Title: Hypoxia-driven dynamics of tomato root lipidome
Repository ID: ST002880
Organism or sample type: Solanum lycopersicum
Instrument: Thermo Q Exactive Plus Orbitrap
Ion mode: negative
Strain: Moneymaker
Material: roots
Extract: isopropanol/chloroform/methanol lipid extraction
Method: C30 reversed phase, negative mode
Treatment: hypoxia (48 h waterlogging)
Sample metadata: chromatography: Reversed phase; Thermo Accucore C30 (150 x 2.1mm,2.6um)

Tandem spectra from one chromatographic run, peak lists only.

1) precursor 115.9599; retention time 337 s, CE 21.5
70.9653 : 82
70.9695 : 44
99.9244 : 999
115.9607 : 41

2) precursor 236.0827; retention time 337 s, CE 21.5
87.9243 : 183
91.9298 : 325
103.9188 : 670
145.9293 : 347
146.9370 : 202
174.0086 : 289
176.0243 : 979
178.0401 : 999
190.9272 : 394
191.9201 : 159
236.0841 : 269

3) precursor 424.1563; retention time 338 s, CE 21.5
99.9244 : 731
100.9322 : 180
115.9194 : 445
116.9272 : 52
144.9224 : 479
379.1584 : 999
393.1352 : 20

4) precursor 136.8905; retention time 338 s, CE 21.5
93.0333 : 113
96.0340 : 11
100.9242 : 13
129.8289 : 13
136.8906 : 999

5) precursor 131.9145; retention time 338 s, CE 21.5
70.0894 : 40
99.9244 : 58
100.9322 : 67
115.9194 : 999

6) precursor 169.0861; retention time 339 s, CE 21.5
52.9976 : 77
105.9942 : 71
125.0596 : 121
125.0958 : 999
169.0863 : 492

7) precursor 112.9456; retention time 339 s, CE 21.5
68.9201 : 50
68.9943 : 999

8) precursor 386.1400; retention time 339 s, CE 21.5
99.9243 : 489
115.9192 : 320
144.9224 : 276
199.8509 : 310
264.1189 : 129
267.7859 : 121
309.6821 : 99
341.1432 : 999

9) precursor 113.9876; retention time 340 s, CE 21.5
68.9942 : 999
69.9976 : 885
70.9355 : 138
97.9298 : 733
113.9874 : 156

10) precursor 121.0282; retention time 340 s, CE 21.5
62.4617 : 25
70.4418 : 203
94.0284 : 50
96.7448 : 26
121.0282 : 999

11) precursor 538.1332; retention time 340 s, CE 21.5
69.9859 : 999
76.0382 : 95
99.9245 : 562
199.8503 : 395
200.8579 : 578
325.3429 : 110
379.1578 : 221
479.0872 : 113

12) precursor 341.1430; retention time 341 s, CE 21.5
90.9320 : 64
115.9196 : 29
116.9270 : 92
146.9222 : 162
149.9360 : 140
150.8832 : 34
158.9749 : 29
180.8571 : 29
192.9283 : 112
193.9258 : 69
206.8743 : 115
207.8715 : 54
269.2857 : 28
341.1425 : 999
